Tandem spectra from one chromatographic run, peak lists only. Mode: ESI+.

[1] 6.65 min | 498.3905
质荷比,相对强度
81.0376,21
95.0551,6
137.1074,24
138.1107,4
155.0618,7
159.0939,9
173.1105,5
197.1140,5
211.1301,28
212.1342,5
239.1266,4
253.1798,100
254.1833,23
281.1763,7
299.1880,64
300.1911,15
496.3889,4

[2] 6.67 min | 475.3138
质荷比,相对强度
321.1709,100
322.1744,23
339.1824,40
340.1858,9

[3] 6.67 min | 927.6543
质荷比,相对强度
321.1713,45
322.1749,9
339.1829,100
340.1862,21
475.3138,18
476.3171,6

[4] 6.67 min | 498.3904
质荷比,相对强度
81.0375,20
95.0552,5
133.0755,3
135.0909,3
137.1075,23
155.0632,6
159.0939,9
173.1092,4
191.1594,4
197.1131,6
211.1300,26
212.1329,5
239.1256,4
253.1796,100
254.1825,21
281.1760,7
299.1878,61
300.1917,14

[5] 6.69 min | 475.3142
质荷比,相对强度
321.1716,100
322.1748,21
323.1797,4
339.1825,45
340.1877,11
341.1963,7
475.3120,3

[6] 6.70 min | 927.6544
质荷比,相对强度
295.2149,7
299.1875,4
321.1711,55
322.1741,13
323.1854,4
339.1832,100
340.1855,22
341.1947,10
355.1793,4
357.1945,16
359.2076,6
459.3403,16
460.3431,4
461.3529,6
471.3377,8
472.3459,3
475.3141,20
475.4049,4
476.3161,7
477.3206,5
477.4232,9
479.3495,7
481.3589,4
493.3201,3
925.6549,3
927.6509,4

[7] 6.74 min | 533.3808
质荷比,相对强度
145.0041,22
177.0332,100
178.0366,10
355.1772,9
357.1954,5
531.4296,30

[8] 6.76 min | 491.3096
质荷比,相对强度
122.0066,3
184.0625,4
293.1762,3
294.1793,5
305.1367,10
306.1418,5
310.1767,41
311.1810,9
315.1862,6
320.1624,3
321.1714,37
322.1739,7
323.1482,6
337.1672,49
338.1714,14
339.1812,13
355.1775,100
356.1809,20
357.1926,8
361.1833,13
362.1862,6
404.3222,6
417.2480,5
473.3132,3
489.3797,6

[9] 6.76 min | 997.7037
质荷比,相对强度
109.0725,1
133.0589,1
177.0325,1
177.0914,1
191.1600,1
215.1221,1
253.1802,1
271.1958,1
299.1907,1
301.2060,1
315.1858,3
317.1982,2
319.2137,1
337.1649,2
355.1773,3
406.3023,1
505.3617,1
527.3619,1
531.3971,1
535.3691,2
541.3442,1
543.4019,1
545.4088,1
546.4047,1
547.3965,1
549.3947,1
551.3651,1
553.3829,3
555.3876,1
685.4647,3
686.4719,2
993.6887,1
993.7519,1
994.6475,1
995.6815,5
997.7038,100

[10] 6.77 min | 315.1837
质荷比,相对强度
117.0427,3
131.0592,6
145.0407,7
147.0563,9
157.0415,6
171.0588,15
173.0742,4
187.0912,100
188.0951,13
199.0919,15
209.1137,6
213.1091,15
227.1255,8
269.1761,5
315.1837,12

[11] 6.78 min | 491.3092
质荷比,相对强度
81.0370,7
95.0538,5
131.0619,5
137.1068,7
138.0093,5
147.0549,6
161.1086,5
165.0684,6
166.1358,6
187.0911,24
191.1572,8
249.0483,6
293.1744,6
305.1197,37
310.1777,52
311.1796,14
315.1832,38
321.1718,58
322.1760,13
323.1505,10
337.1665,65
338.1729,16
339.1833,19
343.1134,5
355.1782,100
356.1819,26
357.1945,42
358.1977,5
361.1825,86
362.1902,17
404.3238,8
417.2482,24
418.2527,5
473.3118,10
488.3252,6
489.4228,9

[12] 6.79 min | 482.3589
质荷比,相对强度
174.0700,4
186.0710,4
200.0876,3
282.1703,7
378.3077,4
389.2756,4
406.3031,100
407.3060,31
408.3104,4
424.3140,11
425.3185,3
479.3503,3
480.3469,4

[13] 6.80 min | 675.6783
质荷比,相对强度
97.0711,5
109.0727,3
111.0886,5
114.0635,4
121.0739,3
123.0898,3
128.0808,3
135.0912,5
142.0978,3
149.1086,5
163.1256,4
303.2928,15
304.2966,3
321.3040,26
322.3079,7
338.3315,100
339.3346,27

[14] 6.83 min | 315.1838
质荷比,相对强度
131.0594,5
145.0407,8
147.0561,8
157.0411,7
171.0588,13
173.0742,4
187.0912,100
188.0944,12
199.0924,15
209.1136,6
213.1090,14
227.1253,7
269.1760,5
315.1834,13

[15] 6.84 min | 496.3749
质荷比,相对强度
81.0373,7
137.1071,7
187.0912,40
188.0942,5
269.1753,6
271.1911,10
299.1886,4
315.1839,100
316.1874,19
317.1957,4
359.2091,9

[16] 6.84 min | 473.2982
质荷比,相对强度
321.1700,6
337.1669,100
338.1702,21
339.1820,29
340.1863,5
431.2834,4

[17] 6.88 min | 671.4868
质荷比,相对强度
109.0728,1
191.1580,1
335.2090,14
336.2132,3
337.2629,1
391.2385,4
392.2407,1
493.3767,1
531.3649,2
532.3651,1
545.3805,1
669.4684,1
671.4869,100

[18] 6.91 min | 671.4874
质荷比,相对强度
95.0554,1
109.0710,1
119.0582,1
123.0886,1
133.0743,1
135.0916,1
159.0958,1
173.1127,1
191.1587,1
253.1764,1
255.1951,1
264.2540,1
269.2101,1
271.2276,1
285.2052,1
299.1880,1
301.2021,1
303.2212,1
313.2584,1
317.2000,1
319.2094,1
321.1721,1
335.2082,9
336.2131,2
337.2645,1
338.2704,1
339.1841,1
391.2366,4
392.2404,1
467.3676,1
493.3723,1
531.3650,2
545.3788,1
668.4893,1
669.4717,3
671.4868,100

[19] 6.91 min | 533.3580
质荷比,相对强度
177.0331,1
191.1584,1
253.1039,15
254.1079,3
255.1932,1
271.1161,3
301.2043,1
509.3576,1
531.4284,4
533.3578,100

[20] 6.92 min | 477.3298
质荷比,相对强度
196.1504,21
214.1624,18
321.1710,6
323.1864,75
324.1887,19
325.1993,3
337.2644,5
339.1830,100
340.1867,22
341.1986,16
342.2025,5
475.3971,4
477.3314,4

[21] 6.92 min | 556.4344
质荷比,相对强度
105.0406,9
109.0722,6
117.0419,7
119.0584,12
131.0591,17
133.0750,12
143.0605,20
145.0769,34
147.0554,6
149.0361,7
157.0781,18
159.0575,6
159.0927,24
163.0530,6
170.0864,6
171.0942,8
173.0759,7
173.1104,23
175.1271,8
183.0970,12
185.1122,45
186.1150,8
187.0914,10
187.1271,24
191.1598,9
195.0981,12
201.1079,29
202.1133,7
203.1244,28
213.1095,30
214.1153,6
231.1210,100
232.1250,14
539.4407,6
553.3880,13
554.3907,7

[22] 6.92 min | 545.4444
质荷比,相对强度
74.0616,1
191.1596,1
301.2019,1
542.4197,1
543.4318,2
545.4444,100

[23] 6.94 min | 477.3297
质荷比,相对强度
295.1906,4
323.1866,100
324.1909,21
339.1825,30
340.1848,6
341.1978,17
342.2028,3

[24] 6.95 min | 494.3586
质荷比,相对强度
109.0718,1
191.0844,2
191.1594,1
216.0844,5
217.0917,1
218.0636,1
228.0864,1
242.1006,1
246.0972,1
260.1129,4
261.1169,1
271.1921,1
274.1300,3
288.1483,1
299.1898,1
329.1613,5
330.1656,1
330.1945,1
356.2070,1
357.1941,15
358.1977,3
368.2130,2
369.2211,4
370.2283,7
371.2329,2
406.2660,2
406.3067,1
410.2597,3
411.2671,1
424.2780,12
425.2832,3
476.3479,7
477.3502,3
491.3984,1
492.3811,1
494.3593,100

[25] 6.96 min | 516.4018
质荷比,相对强度
81.0376,18
109.0727,7
122.0822,10
123.0892,7
137.1071,18
147.0923,4
148.1004,4
151.0879,4
163.0887,5
164.0974,5
193.1027,5
243.1942,3
253.1798,6
255.1949,6
271.1915,10
272.1991,44
273.2033,9
300.1960,5
301.2035,100
302.2073,22
318.2078,14
323.1864,14
341.1983,3

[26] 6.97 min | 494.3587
质荷比,相对强度
95.0561,1
109.0724,1
137.1076,1
191.0846,2
191.1591,3
216.0846,7
217.0877,1
242.1010,1
246.0978,2
260.1122,4
271.1923,1
274.1288,4
288.1460,1
329.1605,6
330.1627,1
339.1815,1
357.1943,22
358.1969,5
359.1994,1
368.2124,2
369.2198,4
370.2282,6
371.2299,1
406.2727,1
406.2985,1
410.2615,2
411.2638,1
424.2781,13
425.2815,3
451.3509,1
476.3484,9
477.3510,3
491.3907,1
492.3755,1
492.4043,1
494.3587,100

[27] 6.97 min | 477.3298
质荷比,相对强度
323.1869,100
324.1900,22
339.1829,15
341.1978,20
342.2013,3

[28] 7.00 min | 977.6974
质荷比,相对强度
177.0314,2
277.2033,1
295.2148,4
296.2188,3
299.1857,1
301.2082,2
313.2238,1
317.1978,1
335.2092,3
339.1820,2
341.1935,3
353.2216,3
357.1956,15
358.1959,3
373.2263,8
464.3836,2
493.3240,6
494.3307,2
505.3545,2
506.3615,2
509.3643,3
537.3875,2
549.4451,8
550.4479,4
597.4854,2
611.4684,3
627.4600,1
647.4488,6
665.4634,4
666.4669,3
669.4785,2
783.5818,2
974.6467,2
974.7003,2
975.6788,17
977.6956,100

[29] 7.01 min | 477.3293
质荷比,相对强度
323.1870,100
324.1911,20
337.2625,4
339.1830,25
340.1849,5
341.1983,95
342.2017,21
474.3716,4
475.3719,5

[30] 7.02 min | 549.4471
质荷比,相对强度
301.2043,1
546.4474,11
547.3936,1
547.4578,9
549.4463,100

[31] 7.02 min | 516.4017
质荷比,相对强度
81.0377,11
109.0726,7
122.0816,8
123.0898,7
133.0759,4
137.1064,13
147.0924,4
148.1001,3
151.0878,3
163.0884,4
164.0967,6
177.0330,4
243.1949,3
253.1785,6
255.1948,6
271.1914,8
272.1986,41
273.2025,7
300.1958,4
301.2035,100
302.2069,22
318.2073,14
319.2106,3
323.1867,10
341.1979,9
380.2718,3

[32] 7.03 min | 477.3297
质荷比,相对强度
323.1869,100
324.1907,22
325.1928,4
339.1829,18
340.1842,4
341.1981,51
342.2012,11
474.3682,20
475.3716,11

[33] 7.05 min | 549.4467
质荷比,相对强度
191.1591,5
215.1245,3
546.4472,100
547.4560,76
549.4476,72

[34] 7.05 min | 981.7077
质荷比,相对强度
125.0718,2
145.0789,1
151.0867,1
187.1276,1
191.1579,2
203.1303,1
315.1859,1
323.1890,2
324.1888,1
335.2031,2
339.1797,2
341.1988,5
342.2047,2
357.1949,3
359.2168,1
493.3208,1
494.3288,1
496.3769,1
511.3678,2
523.3734,11
524.3276,1
524.3743,7
525.3798,2
529.3824,3
539.3630,1
540.3676,1
599.4999,1
667.4581,2
669.4764,5
670.4715,3
685.4655,3
686.4744,2
977.6741,3
978.7096,6
979.6885,18
981.7071,100

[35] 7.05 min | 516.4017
质荷比,相对强度
81.0381,7
95.0556,4
109.0722,3
137.1070,7
145.0033,13
171.0965,3
177.0329,49
178.0377,4
184.0525,13
191.1594,6
253.1797,4
255.1946,4
271.1899,7
272.1989,7
273.2075,3
301.2021,16
302.2079,3
323.1863,100
324.1904,16
339.1858,3
341.1980,49
342.2001,8
381.2327,10
423.3564,5
426.3654,7
427.3708,4

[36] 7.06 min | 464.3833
质荷比,相对强度
95.0561,1
105.0472,1
107.0568,1
109.0732,1
119.0596,1
121.0723,1
123.0914,1
133.0034,1
133.0750,1
161.0004,1
166.0650,1
173.1117,1
175.0543,2
179.0500,1
179.0809,1
182.1321,1
184.0479,1
189.1375,1
191.1648,1
193.0301,3
194.0883,1
201.1471,1
217.1487,2
253.1772,1
413.3681,1
426.3656,3
427.3767,1
461.3211,1
461.3849,13
462.3305,1
462.3858,7
464.3842,100

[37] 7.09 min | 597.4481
质荷比,相对强度
123.0903,4
173.1133,4
184.0528,4
191.1613,5
299.1884,4
301.2048,6
315.1816,7
316.2114,4
317.1972,36
318.2012,7
319.2131,100
320.2156,22
321.2246,8
595.4301,27
597.4481,41

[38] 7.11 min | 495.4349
质荷比,相对强度
81.0382,2
95.0536,2
97.0696,2
109.0725,3
121.0747,2
125.0693,4
135.0923,3
137.1060,2
147.0926,2
149.1085,1
153.1047,7
161.1103,3
171.1155,3
184.0526,2
191.1584,3
194.0789,1
216.0827,5
225.1472,2
253.1815,3
260.1117,3
271.1917,1
274.1288,2
299.1866,3
301.2018,2
319.2158,1
342.1972,2
357.2007,1
359.2104,3
370.2308,2
478.3625,5
479.3698,3
492.3687,2
492.4073,2
493.3352,3
493.4197,6
495.4339,100

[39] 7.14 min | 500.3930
质荷比,相对强度
69.0364,5
81.0369,9
83.0534,13
93.0400,5
95.0560,8
97.0357,6
97.0703,12
107.0570,8
109.0717,5
111.0898,6
121.0724,3
123.0902,4
125.0690,40
135.0921,38
136.0964,7
137.1089,6
143.0836,20
153.1038,100
154.1074,18
171.1156,49
172.1182,6
191.1566,4
235.0418,17
255.1955,7
301.2034,5
335.2095,20
363.2429,10
408.3217,10
409.3243,6
442.3622,8
457.2252,6
470.3657,4
497.3806,10
498.3543,5
498.3915,5
498.4271,4

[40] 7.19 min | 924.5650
质荷比,相对强度
163.9857,5
206.0013,14
228.0656,4
290.0268,36
308.0388,17
312.0721,5
326.0503,100
327.0533,9
330.0851,6
599.5023,20
600.5073,9
621.4872,12
622.4898,5
719.4653,12
720.4717,5
762.5042,4
888.5411,8
889.5473,4
906.5530,3
921.6876,3
924.5627,42

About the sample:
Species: Asterophora lycoperdoides
Instrument: impact HD
Sample: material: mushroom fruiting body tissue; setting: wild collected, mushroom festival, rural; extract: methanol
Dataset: Mount Pisgah Mushrooms 2019 Samples
Keywords: Mushrooms, Mount Pisgah
Accession: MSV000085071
